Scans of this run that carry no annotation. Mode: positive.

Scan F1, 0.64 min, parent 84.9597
m/z:
84.960,85.028,85.040,85.048,85.065,85.076,85.084
RA:
100,11,23,5,9,11,4

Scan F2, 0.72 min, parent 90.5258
m/z:
79.018,88.023
RA:
100,36

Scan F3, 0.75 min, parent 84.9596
m/z:
84.960,85.029,85.040,85.047,85.065,85.076,85.084
RA:
100,10,16,6,8,8,3

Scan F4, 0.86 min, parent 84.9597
m/z:
84.960,85.028,85.040,85.047,85.065,85.076,85.084
RA:
100,7,19,5,4,8,2

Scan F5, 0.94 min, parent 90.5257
m/z:
79.018,88.023
RA:
100,44

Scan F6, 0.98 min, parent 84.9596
m/z:
84.960,85.028,85.040,85.048,85.065,85.076,85.084
RA:
100,8,12,4,1,6,1

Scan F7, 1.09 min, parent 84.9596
m/z:
84.960,85.028,85.040,85.048,85.065,85.076,85.084
RA:
100,8,16,4,1,9,1

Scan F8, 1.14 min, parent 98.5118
m/z:
77.999,87.004,90.948,96.009
RA:
10,100,13,8

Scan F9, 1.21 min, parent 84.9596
m/z:
84.960,85.029,85.040,85.048,85.065,85.076,85.084
RA:
100,9,15,4,3,7,1

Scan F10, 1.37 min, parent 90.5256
m/z:
79.018,88.004,88.023
RA:
100,9,45

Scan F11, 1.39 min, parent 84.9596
m/z:
84.960,85.028,85.040,85.048,85.065,85.076,85.084
RA:
100,7,13,3,4,5,1

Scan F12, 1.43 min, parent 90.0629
m/z:
79.018,87.004,88.023,90.063
RA:
100,22,42,10

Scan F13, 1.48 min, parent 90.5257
m/z:
79.018,88.004,88.023
RA:
100,7,44

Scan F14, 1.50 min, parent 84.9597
m/z:
84.960,85.028,85.040,85.048,85.065,85.076,85.084
RA:
100,8,13,4,3,5,1

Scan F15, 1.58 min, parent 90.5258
m/z:
79.018,88.023
RA:
100,50

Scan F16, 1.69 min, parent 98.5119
m/z:
77.999,87.004,90.948,96.009
RA:
7,100,13,8

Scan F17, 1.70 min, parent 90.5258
m/z:
79.018,88.023
RA:
100,47

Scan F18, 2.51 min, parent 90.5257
m/z:
79.018,88.023
RA:
100,55

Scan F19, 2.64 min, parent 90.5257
m/z:
79.018,88.023
RA:
100,48

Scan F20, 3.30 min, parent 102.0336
m/z:
79.018,84.044,85.028,88.023
RA:
100,29,11,44

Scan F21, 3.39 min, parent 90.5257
m/z:
79.018,88.023
RA:
100,53

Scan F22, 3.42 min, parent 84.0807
m/z:
84.044,84.081
RA:
100,48

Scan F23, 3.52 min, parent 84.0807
m/z:
75.807,84.081
RA:
4,100

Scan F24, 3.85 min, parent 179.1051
m/z:
95.049,107.049,135.080,179.106
RA:
3,20,100,29

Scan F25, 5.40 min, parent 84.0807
m/z:
77.726,84.081
RA:
4,100

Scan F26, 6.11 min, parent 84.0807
m/z:
76.061,84.081
RA:
8,100

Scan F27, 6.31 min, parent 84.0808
m/z:
84.044,84.064,84.081
RA:
100,22,85

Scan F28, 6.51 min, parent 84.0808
m/z:
84.044,84.056,84.064,84.081
RA:
94,20,16,100

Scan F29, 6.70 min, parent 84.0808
m/z:
84.045,84.056,84.064,84.081
RA:
71,21,28,100

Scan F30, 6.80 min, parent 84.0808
m/z:
84.045,84.056,84.064,84.081
RA:
64,29,34,100

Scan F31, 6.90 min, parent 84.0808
m/z:
79.012,84.081
RA:
3,100

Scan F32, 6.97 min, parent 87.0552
m/z:
75.225,87.055
RA:
2,100

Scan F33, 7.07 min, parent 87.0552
m/z:
75.716,87.055
RA:
2,100

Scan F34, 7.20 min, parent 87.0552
m/z:
85.564,87.055,87.063,87.092
RA:
2,100,37,15

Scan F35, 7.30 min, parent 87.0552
m/z:
87.055,87.063,87.092,87.100
RA:
100,30,12,5

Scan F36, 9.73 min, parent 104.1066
m/z:
80.940,104.107
RA:
1,100

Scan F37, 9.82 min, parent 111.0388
m/z:
77.999,78.998,79.018,83.060,87.004,88.004,90.947,94.029,96.009,97.009,98.961,99.013,100.011,106.015,108.958
RA:
3,2,9,1,30,100,3,2,3,46,1,3,2,2,1

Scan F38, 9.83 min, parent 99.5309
m/z:
77.109,78.982,78.998,79.018,81.045,81.070,82.029,82.065,83.049,83.086,87.004,88.004,90.948,91.948,97.009
RA:
2,2,2,8,3,2,3,3,2,2,20,100,12,2,56

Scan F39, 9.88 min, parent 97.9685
m/z:
77.001,77.999,86.006,87.004,88.952,90.948,96.009
RA:
1,8,10,100,1,31,7

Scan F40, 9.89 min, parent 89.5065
m/z:
77.999,87.004
RA:
11,100

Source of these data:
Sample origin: Homo sapiens
MS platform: Q Exactive
Study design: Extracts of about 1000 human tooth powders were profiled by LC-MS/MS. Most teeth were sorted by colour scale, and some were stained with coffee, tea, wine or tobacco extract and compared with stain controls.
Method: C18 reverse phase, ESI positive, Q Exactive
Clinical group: no disease reported
Material: tooth powder
Extract: methanol-water (1:1)
Study: phase2 1000 teeth
Repository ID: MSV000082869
